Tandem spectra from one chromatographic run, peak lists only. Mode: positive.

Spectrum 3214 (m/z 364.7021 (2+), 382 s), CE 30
# m/z  Abundance
70.0662  511
116.0709  999
240.6539  137
284.1701  170
293.1742  153
307.1736  161
541.3515  255
613.3422  427
614.3344  121
631.3459  214

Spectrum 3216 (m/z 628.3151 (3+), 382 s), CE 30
# m/z  Abundance
130.0859  260
136.0743  723
147.1125  336
165.1029  999
234.1463  624
240.1342  216
242.0800  295
276.1386  213
278.1120  200
1061.5093  215

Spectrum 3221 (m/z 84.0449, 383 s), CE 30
# m/z  Abundance
55.0553  16
56.0506  178
56.9659  6
71.9524  5
84.0453  999

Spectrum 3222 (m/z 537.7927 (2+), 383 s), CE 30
# m/z  Abundance
84.0812  255
129.1023  364
130.0494  233
136.0623  218
148.0612  999
231.0977  247
243.1086  186
249.1092  939
470.2715  174
709.3907  168

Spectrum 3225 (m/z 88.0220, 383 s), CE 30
# m/z  Abundance
56.0506  43
68.0503  33
69.0706  58
70.0661  999
72.9987  94

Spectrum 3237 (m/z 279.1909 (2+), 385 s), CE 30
# m/z  Abundance
70.7458  49
104.0713  999
130.0494  45
149.0229  169
184.0954  74
202.1075  191
206.1512  98
216.1229  164
223.0758  75
234.1324  874

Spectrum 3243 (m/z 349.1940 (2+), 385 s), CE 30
# m/z  Abundance
69.7309  986
70.0662  899
181.1165  280
195.1142  249
242.1193  235
272.1096  539
285.1308  213
286.1275  571
304.1350  999
389.2210  340

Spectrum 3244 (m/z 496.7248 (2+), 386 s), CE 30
# m/z  Abundance
69.5902  721
70.0663  470
84.0453  525
101.0717  430
120.0811  999
129.0661  277
166.0869  857
212.1030  217
231.1143  267
277.1205  318

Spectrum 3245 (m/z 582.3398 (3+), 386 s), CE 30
# m/z  Abundance
217.1186  999
656.9226  269
728.9424  168
742.9507  359
743.4344  194
750.9494  685
751.4529  475
751.9664  267
755.9524  203
765.4641  186

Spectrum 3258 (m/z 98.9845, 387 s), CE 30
# m/z  Abundance
54.0346  7
55.0551  16
58.0659  7
70.0662  9
71.0498  20
72.0451  11
80.9745  8
83.0136  15
98.9844  999

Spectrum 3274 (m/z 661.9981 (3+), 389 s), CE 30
# m/z  Abundance
165.1030  999
186.1242  219
198.1237  166
216.1352  702
239.1490  167
240.1341  185
248.1622  272
259.1077  251
276.1344  456
335.1927  182

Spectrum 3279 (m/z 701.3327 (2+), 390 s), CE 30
# m/z  Abundance
133.0617  884
232.1305  384
585.2977  999
698.3805  426
813.4079  827
985.4719  669
1042.4960  315
1142.5471  497
1170.5223  804
1171.5492  362

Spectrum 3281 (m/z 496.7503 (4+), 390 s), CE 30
# m/z  Abundance
137.0795  216
165.1035  666
187.1442  346
216.1356  999
248.1617  326
276.1343  493
335.1960  567
430.2670  159
448.2763  435
549.3307  382

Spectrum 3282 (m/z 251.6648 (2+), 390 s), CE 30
# m/z  Abundance
84.0811  255
86.0969  999
87.1005  44
98.9845  230
129.1022  663
148.0614  66
242.1872  84
261.1453  77
389.2434  209
390.2426  55

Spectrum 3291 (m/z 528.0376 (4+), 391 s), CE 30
# m/z  Abundance
230.1515  656
363.1906  544
470.2498  871
479.2581  999
592.3254  899
609.8287  477
691.4032  656
731.4096  624
759.4148  895
792.4472  893

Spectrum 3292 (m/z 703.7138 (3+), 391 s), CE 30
# m/z  Abundance
230.1505  416
363.1893  279
592.3251  505
731.4091  999
732.4228  400
759.4117  972
760.4233  390
792.4455  996
793.4388  281
1005.5695  337

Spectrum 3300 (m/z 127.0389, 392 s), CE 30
# m/z  Abundance
71.0498  45
81.0706  123
82.0656  144
83.0861  56
84.0812  38
84.9604  65
100.0759  67
109.0289  64
113.0191  46
127.0392  999

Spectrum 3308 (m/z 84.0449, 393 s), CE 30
# m/z  Abundance
55.0552  22
56.0502  200
71.9530  8
84.0453  999

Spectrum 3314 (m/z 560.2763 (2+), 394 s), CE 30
# m/z  Abundance
86.0968  527
129.1023  131
136.0757  999
137.0795  71
226.1182  97
235.1076  90
243.1446  100
249.1580  514
277.1555  118
640.3169  100

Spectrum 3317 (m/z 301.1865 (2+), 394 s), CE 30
# m/z  Abundance
86.0969  999
89.0603  83
133.0863  63
157.1333  94
271.1757  59
304.1622  76
375.1993  246
417.2453  100
488.2811  421
489.2853  104

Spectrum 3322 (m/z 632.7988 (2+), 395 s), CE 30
# m/z  Abundance
120.0809  804
166.0863  453
246.0756  533
263.1012  602
280.1283  479
443.7034  477
479.2392  988
629.3047  862
886.4097  999
957.4699  469

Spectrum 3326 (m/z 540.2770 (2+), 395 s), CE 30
# m/z  Abundance
84.0818  999
129.1021  522
466.2448  87
540.2737  116
636.3430  195
765.3868  277
880.4075  276
881.4166  98
951.4575  311
952.4524  125

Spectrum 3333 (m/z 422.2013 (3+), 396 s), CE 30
# m/z  Abundance
88.0401  94
97.0290  129
103.0549  88
120.0810  999
136.0608  109
166.0869  130
343.9971  97
370.6700  87
376.5671  91
629.3042  105

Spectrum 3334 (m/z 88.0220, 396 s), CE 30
# m/z  Abundance
56.0505  36
68.0504  26
69.0707  59
70.0661  999
72.9987  90

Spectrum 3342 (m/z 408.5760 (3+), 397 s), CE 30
# m/z  Abundance
86.0977  249
127.0866  503
155.0820  319
299.6892  294
383.8941  339
402.8991  240
408.5818  999
477.2743  189
526.8096  320
527.3146  321

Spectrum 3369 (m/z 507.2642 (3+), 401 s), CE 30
# m/z  Abundance
136.0623  999
245.1125  398
410.0262  218
428.0326  127
521.2963  142
588.8326  393
589.3231  230
602.8172  234
624.3500  224
624.8518  191

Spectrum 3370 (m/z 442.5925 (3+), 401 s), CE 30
# m/z  Abundance
157.1334  144
175.1200  421
442.5965  999
562.8132  214
576.3339  226
576.8337  192
585.8343  116
598.3355  583
598.8354  321
599.3345  130

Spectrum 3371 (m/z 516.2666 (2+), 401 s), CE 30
# m/z  Abundance
72.0817  106
169.1348  999
197.1278  182
254.1484  80
707.3522  118
764.3806  82
835.4083  940
836.4199  310
934.4863  307
935.4540  136

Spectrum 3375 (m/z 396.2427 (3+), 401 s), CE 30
# m/z  Abundance
86.0969  918
129.1022  999
143.0813  298
185.1664  597
283.1779  214
549.3060  281
676.3663  679
677.3610  206
804.4642  298
875.5045  287

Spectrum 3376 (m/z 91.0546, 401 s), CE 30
# m/z  Abundance
59.0308  118
65.0394  96
70.0656  73
72.0818  884
73.0460  51
77.0409  68
91.0551  999

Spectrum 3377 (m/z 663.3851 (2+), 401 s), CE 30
# m/z  Abundance
175.1199  779
576.3358  180
633.3689  318
645.8706  374
646.3716  255
654.3782  999
654.8851  991
655.3781  382
663.3903  201
1151.6350  163

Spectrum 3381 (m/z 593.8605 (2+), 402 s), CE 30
# m/z  Abundance
86.0970  390
129.1024  443
136.0620  999
185.1638  787
213.1613  688
676.3668  456
804.4606  380
875.4955  400
876.5087  265
974.5574  519

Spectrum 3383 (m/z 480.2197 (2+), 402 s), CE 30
# m/z  Abundance
87.0557  670
88.0401  290
130.0649  341
133.0612  999
158.0926  393
159.0924  601
186.0876  764
244.1075  366
247.1047  267
371.1714  279

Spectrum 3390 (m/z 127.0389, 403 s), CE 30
# m/z  Abundance
81.0706  139
82.0663  161
83.0861  115
84.0819  58
84.9604  57
109.0289  80
113.0191  67
127.0391  999

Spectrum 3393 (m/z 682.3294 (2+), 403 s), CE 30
# m/z  Abundance
129.1023  999
242.1512  99
337.2247  128
355.2358  100
835.3621  200
922.3871  122
1009.4304  545
1010.4346  216
1122.5189  195
1123.5200  90

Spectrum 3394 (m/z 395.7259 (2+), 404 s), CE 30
# m/z  Abundance
70.0662  109
72.0816  999
86.0969  213
129.1022  353
143.0817  130
185.1642  111
186.1241  108
275.1548  108
283.1770  163
549.3102  145

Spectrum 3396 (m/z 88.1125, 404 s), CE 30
# m/z  Abundance
56.0505  39
69.0706  22
70.0661  999
72.0451  27
72.9988  73

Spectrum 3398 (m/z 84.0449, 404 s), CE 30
# m/z  Abundance
55.0551  23
56.0506  176
56.9659  5
71.9530  6
84.0453  999

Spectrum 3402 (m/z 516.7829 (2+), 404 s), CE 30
# m/z  Abundance
74.0609  582
86.0971  364
169.1346  342
216.0984  655
704.3861  999
705.3759  264
817.4656  548
818.4631  215
835.3998  263
836.4084  175

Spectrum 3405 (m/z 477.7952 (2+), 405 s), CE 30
# m/z  Abundance
70.2786  285
72.0816  686
86.0969  154
348.7167  265
421.2517  465
421.7528  220
477.8003  999
608.3276  151
679.3931  161
707.3879  267

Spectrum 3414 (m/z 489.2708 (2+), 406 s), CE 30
# m/z  Abundance
70.0662  224
86.0969  739
189.1069  216
299.6942  217
372.7086  548
381.2258  264
407.7367  999
408.2410  423
489.2744  821
744.4160  208

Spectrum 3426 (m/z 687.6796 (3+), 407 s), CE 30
# m/z  Abundance
416.2136  350
459.2489  280
473.2354  501
745.3800  292
752.4323  596
753.4550  254
780.4419  999
781.4373  350
1144.5458  244
1145.5381  217

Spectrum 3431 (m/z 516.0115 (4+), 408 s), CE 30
# m/z  Abundance
416.2136  324
473.2330  999
502.7675  516
582.2982  409
653.3759  366
681.3792  743
704.3818  359
752.4556  390
780.4438  512
2006.9545  327

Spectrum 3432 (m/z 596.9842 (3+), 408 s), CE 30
# m/z  Abundance
129.1023  335
136.0762  999
159.1121  537
604.3484  379
683.3911  342
697.3893  849
697.8983  737
732.9346  291
801.9237  485
802.4241  325

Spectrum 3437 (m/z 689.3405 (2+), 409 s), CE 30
# m/z  Abundance
110.0718  548
120.0811  743
166.0869  605
263.1036  814
500.2415  832
535.7838  851
536.2802  926
742.3843  999
999.4943  934
1070.5544  592

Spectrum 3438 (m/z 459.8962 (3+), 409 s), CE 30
# m/z  Abundance
101.0717  64
120.0810  999
121.0845  66
166.0866  221
338.0718  96
371.6942  59
427.2107  78
486.2498  82
491.7365  68
500.2537  90

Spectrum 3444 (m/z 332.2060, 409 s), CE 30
# m/z  Abundance
58.0659  67
88.0762  42
98.9855  156
136.0756  264
137.0795  260
138.0820  106
169.0869  128
177.0681  999
178.0715  53
287.0808  431

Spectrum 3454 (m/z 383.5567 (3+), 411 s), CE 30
# m/z  Abundance
86.0968  999
110.0716  144
129.1021  470
199.1801  121
216.1347  108
231.1235  119
354.1837  263
570.3073  240
707.3559  388
708.3738  153

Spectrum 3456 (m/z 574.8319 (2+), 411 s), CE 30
# m/z  Abundance
86.0969  999
110.0718  289
129.1021  555
199.1803  499
216.1351  302
354.1847  270
570.3050  247
707.3565  680
922.4912  553
923.5082  263

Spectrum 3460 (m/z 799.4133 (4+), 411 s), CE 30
# m/z  Abundance
400.1439  559
483.2703  309
604.8111  254
618.3380  304
668.8657  251
703.4265  324
731.4294  999
732.4230  478
942.4578  260
965.5209  254

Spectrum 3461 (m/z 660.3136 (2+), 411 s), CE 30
# m/z  Abundance
144.0654  386
162.0761  595
199.0706  392
217.0815  361
259.0910  374
277.1019  747
686.3722  463
944.4574  999
945.4713  449
1015.5394  564

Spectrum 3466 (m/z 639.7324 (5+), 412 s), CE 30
# m/z  Abundance
235.1177  426
400.1428  683
531.3105  354
600.3280  352
618.3363  999
619.3466  289
703.4306  500
717.8283  282
731.4297  959
732.4263  344

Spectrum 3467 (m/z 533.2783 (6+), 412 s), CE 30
# m/z  Abundance
235.1177  559
256.1779  759
263.0892  473
400.1442  999
420.2697  632
471.7353  548
527.2570  708
531.3107  611
618.3395  987
731.4124  762

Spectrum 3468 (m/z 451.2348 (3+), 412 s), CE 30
# m/z  Abundance
119.0490  102
120.0811  137
136.0757  999
147.0449  93
233.1292  128
265.1156  96
530.2927  225
530.8022  134
594.8124  210
595.3196  144

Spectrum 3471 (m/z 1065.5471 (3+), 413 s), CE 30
# m/z  Abundance
400.1432  653
660.3532  306
669.3607  350
703.4251  385
731.4269  999
732.4218  448
966.5175  321
1336.7085  421
1337.7288  374
1859.9073  442

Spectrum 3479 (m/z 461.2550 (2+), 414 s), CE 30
# m/z  Abundance
69.6387  96
84.0812  98
86.0969  999
129.1022  379
136.0756  519
218.1496  204
242.1866  106
244.0934  167
249.1584  192
315.1318  243

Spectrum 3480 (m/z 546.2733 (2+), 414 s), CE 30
# m/z  Abundance
129.1025  245
143.1174  999
171.1134  552
200.1386  106
242.1485  223
276.1561  132
347.1900  133
462.1658  141
575.2465  91
921.4218  166

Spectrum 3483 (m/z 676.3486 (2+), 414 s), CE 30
# m/z  Abundance
136.0759  241
233.1268  148
261.1252  172
293.1123  188
602.8176  422
603.3212  258
676.3516  999
747.4108  143
909.4431  178
910.4584  172

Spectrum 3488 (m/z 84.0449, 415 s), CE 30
# m/z  Abundance
55.0551  18
56.0506  190
84.0453  999

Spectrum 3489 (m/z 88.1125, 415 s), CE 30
# m/z  Abundance
56.0503  40
68.0503  28
69.0706  28
70.0661  999
72.0457  21
72.9987  95

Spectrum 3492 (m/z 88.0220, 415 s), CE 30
# m/z  Abundance
56.0506  33
60.0817  21
68.0504  24
69.0706  57
70.0661  999
72.9986  74

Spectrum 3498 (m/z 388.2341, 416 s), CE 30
# m/z  Abundance
72.0819  175
86.0977  66
89.0604  88
114.0598  126
115.0565  999
116.0709  43
133.0675  100
158.0869  68
159.0831  646
203.1095  275

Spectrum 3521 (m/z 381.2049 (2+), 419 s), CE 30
# m/z  Abundance
72.0817  451
84.0812  235
88.0402  482
90.0555  580
102.0550  225
129.1022  999
130.0509  361
175.0718  657
201.0876  245
460.2802  224

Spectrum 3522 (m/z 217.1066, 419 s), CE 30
# m/z  Abundance
111.0442  824
123.0804  389
125.0963  360
130.0325  236
153.0902  263
155.0711  671
171.1484  291
173.0811  999
181.0865  232
217.1059  652

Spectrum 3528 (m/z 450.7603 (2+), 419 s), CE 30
# m/z  Abundance
72.0817  999
86.0969  862
129.1022  490
147.0769  123
169.0971  165
187.1075  196
200.1386  183
215.1023  258
275.1702  236
460.2492  171

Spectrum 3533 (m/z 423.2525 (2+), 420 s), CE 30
# m/z  Abundance
70.0661  907
84.0811  608
129.1022  661
130.0871  516
147.1124  624
244.1431  345
300.6852  443
418.2182  999
600.3673  327
628.3500  350

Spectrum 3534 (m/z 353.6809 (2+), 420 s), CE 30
# m/z  Abundance
70.0661  350
129.1023  300
130.0648  67
132.0815  270
159.0926  564
170.0605  959
171.0641  89
245.1125  999
246.1166  80
345.1680  63

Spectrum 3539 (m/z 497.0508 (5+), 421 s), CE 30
# m/z  Abundance
204.1343  708
262.1004  732
285.4644  638
351.2003  760
464.4453  655
509.2667  904
527.7742  865
557.9545  999
705.3579  714
876.5720  872

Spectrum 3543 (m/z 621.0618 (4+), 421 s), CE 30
# m/z  Abundance
189.0872  769
227.9513  592
285.1353  708
333.1214  999
592.9984  730
734.3669  799
755.7158  628
998.4664  856
1693.3904  802
2373.8386  779

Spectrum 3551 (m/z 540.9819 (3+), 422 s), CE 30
# m/z  Abundance
129.1028  999
145.0976  82
157.1336  77
173.0918  74
185.1641  117
186.1237  109
189.1242  143
594.3292  74
664.3306  65
834.4387  66

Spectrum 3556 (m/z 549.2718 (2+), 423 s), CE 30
# m/z  Abundance
84.0811  621
120.0811  481
129.1028  740
133.0616  498
287.1507  530
445.7307  327
454.7367  519
549.2698  437
665.3401  999
682.3587  394

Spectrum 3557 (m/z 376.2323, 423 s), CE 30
# m/z  Abundance
80.0536  422
86.0969  580
104.0534  999
169.0869  702
233.0931  595
254.1907  409

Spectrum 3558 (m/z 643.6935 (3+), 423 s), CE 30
# m/z  Abundance
186.1237  474
216.1353  248
225.0991  999
245.1854  248
290.1600  293
338.1838  293
1049.5403  461
1050.5408  265
1294.7104  263
1407.7921  242

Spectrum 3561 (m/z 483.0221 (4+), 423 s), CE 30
# m/z  Abundance
173.1285  292
186.1237  647
225.0994  999
290.1600  391
395.2103  302
572.7941  295
581.8055  452
921.4216  309
1049.5081  584
1050.5084  350

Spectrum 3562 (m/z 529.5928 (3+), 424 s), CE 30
# m/z  Abundance
120.0816  999
121.0845  64
129.1028  313
219.0424  50
416.1170  72
602.8154  79
605.3502  52
807.3622  62
835.3539  84
963.4756  80

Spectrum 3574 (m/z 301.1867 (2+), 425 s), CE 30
# m/z  Abundance
84.0453  220
86.0969  999
129.0660  329
157.1333  187
197.1276  818
211.1188  183
246.1566  456
288.2008  298
359.2385  996
360.2417  156

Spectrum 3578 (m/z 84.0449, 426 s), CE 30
# m/z  Abundance
55.0551  21
56.0506  186
56.9659  5
71.9524  6
84.0453  999

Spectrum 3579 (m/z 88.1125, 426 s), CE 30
# m/z  Abundance
56.0506  41
68.0503  26
69.0706  21
70.0661  999
71.0691  19
72.0451  25
72.9986  90

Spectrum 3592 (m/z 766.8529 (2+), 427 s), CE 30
# m/z  Abundance
133.0614  624
232.1302  351
716.3448  999
717.3466  279
829.4168  409
944.4573  715
945.4484  282
1116.5146  421
1273.5670  315
1301.5674  449

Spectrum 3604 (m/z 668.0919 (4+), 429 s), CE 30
# m/z  Abundance
187.1447  619
261.1453  999
707.7112  506
761.0580  597
761.3809  490
766.7298  602
767.0736  657
803.7376  631
804.0814  685
804.4078  696

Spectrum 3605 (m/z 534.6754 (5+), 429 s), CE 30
# m/z  Abundance
187.1442  999
215.1382  555
261.1452  631
574.3183  494
636.3550  557
646.3524  491
669.3772  979
707.7269  755
767.0734  530
767.4160  501

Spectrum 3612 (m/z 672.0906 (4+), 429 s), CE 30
# m/z  Abundance
187.1442  575
261.1452  999
651.3688  623
675.0469  720
713.3856  521
772.0746  735
772.4003  741
809.0836  747
809.4111  579
809.7388  809

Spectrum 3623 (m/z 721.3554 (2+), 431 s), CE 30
# m/z  Abundance
136.0755  517
177.0886  273
518.2693  635
554.2624  999
554.7712  517
562.7733  838
563.2788  466
568.2714  241
619.3240  261
761.3871  328

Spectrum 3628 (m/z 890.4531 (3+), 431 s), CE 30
# m/z  Abundance
187.1442  339
261.1454  503
766.7278  413
767.0692  438
803.7408  448
804.0823  757
804.4081  999
804.7573  348
1061.5636  407
1205.6083  516

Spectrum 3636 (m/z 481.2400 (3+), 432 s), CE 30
# m/z  Abundance
131.0809  259
136.0760  999
177.0859  903
487.2377  257
518.2679  669
535.2939  229
554.2643  872
554.7682  376
562.7731  607
563.2799  346

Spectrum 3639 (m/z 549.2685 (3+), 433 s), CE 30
# m/z  Abundance
129.1023  425
130.0494  331
136.0608  999
148.0597  561
187.1442  364
425.2658  306
696.3831  360
783.4094  625
784.4086  356
896.4988  414

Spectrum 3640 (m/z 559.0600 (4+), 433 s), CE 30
# m/z  Abundance
231.0976  544
615.6940  517
621.3545  765
621.6910  999
659.0516  578
695.8953  582
696.3923  759
795.4568  780
795.9523  789
796.4642  448

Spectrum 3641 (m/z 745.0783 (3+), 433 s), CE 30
# m/z  Abundance
231.0980  510
259.0920  731
659.3867  422
739.4107  801
795.4607  642
795.9488  463
931.5322  999
932.0353  756
932.5286  483
988.5754  444

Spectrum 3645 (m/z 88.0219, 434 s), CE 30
# m/z  Abundance
56.0506  31
68.0503  24
69.0707  66
70.0661  999
72.9988  66

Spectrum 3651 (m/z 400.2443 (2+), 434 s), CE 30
# m/z  Abundance
72.0816  372
86.0969  504
110.0718  101
120.0810  999
129.1022  156
233.1637  341
237.1335  215
312.1642  218
365.2279  117
539.3347  149

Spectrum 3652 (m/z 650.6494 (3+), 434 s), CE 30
# m/z  Abundance
136.0765  830
159.0908  181
165.0549  682
182.0803  999
247.1083  397
293.1122  741
529.2366  776
530.2433  206
820.4208  190
841.4074  207

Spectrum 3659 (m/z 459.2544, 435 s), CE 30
# m/z  Abundance
70.0662  38
86.0969  33
89.0604  41
114.0552  23
129.1023  39
133.0864  26
142.0499  23
160.0602  999
161.0636  38
204.0873  23

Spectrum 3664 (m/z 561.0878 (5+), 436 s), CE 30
# m/z  Abundance
479.2581  360
633.3057  308
668.3108  301
668.6059  301
676.8159  999
677.3100  959
688.3656  301
734.3857  430
740.8648  740
741.3623  460

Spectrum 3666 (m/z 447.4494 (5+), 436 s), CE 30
# m/z  Abundance
195.0754  526
213.0878  521
272.1777  630
466.2734  999
466.7704  635
530.6377  563
530.9741  503
573.3276  458
621.6927  477
695.8953  435

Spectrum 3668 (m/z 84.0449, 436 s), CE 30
# m/z  Abundance
55.0551  28
56.0506  190
71.9524  6
84.0453  999

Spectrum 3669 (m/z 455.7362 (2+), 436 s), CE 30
# m/z  Abundance
70.0661  248
70.3681  91
84.0812  877
120.0809  218
129.1023  999
130.1057  72
226.1534  306
294.1815  107
391.2314  140
520.2466  143

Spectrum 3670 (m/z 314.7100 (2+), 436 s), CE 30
# m/z  Abundance
69.0705  55
86.0969  999
89.0604  53
199.1804  98
209.1166  61
289.1636  72
402.2477  334
403.2529  61
515.3273  352
516.3389  96

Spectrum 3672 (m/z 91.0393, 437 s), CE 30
# m/z  Abundance
59.0308  225
70.0662  88
72.0816  999
73.0466  72
77.0409  48

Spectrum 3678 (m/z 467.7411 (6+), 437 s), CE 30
# m/z  Abundance
326.1905  413
370.2168  395
413.7361  999
414.2314  524
479.2581  405
479.7561  396
676.8137  519
677.3317  396
740.8648  393
862.4679  334

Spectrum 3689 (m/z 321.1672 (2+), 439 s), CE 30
# m/z  Abundance
69.9956  107
84.0813  141
97.0653  41
120.0810  999
121.0845  55
129.1023  227
166.0869  194
240.1342  58
357.1745  38
494.2593  59

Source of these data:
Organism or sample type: Homo sapiens
MS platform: Agilent 6545 QTOF
Extract: 80% methanol
Genotype: KDM2B knockdown (shKDM2B)
Material: breast cancer cells
Strain: MDA-MB-231
Sample: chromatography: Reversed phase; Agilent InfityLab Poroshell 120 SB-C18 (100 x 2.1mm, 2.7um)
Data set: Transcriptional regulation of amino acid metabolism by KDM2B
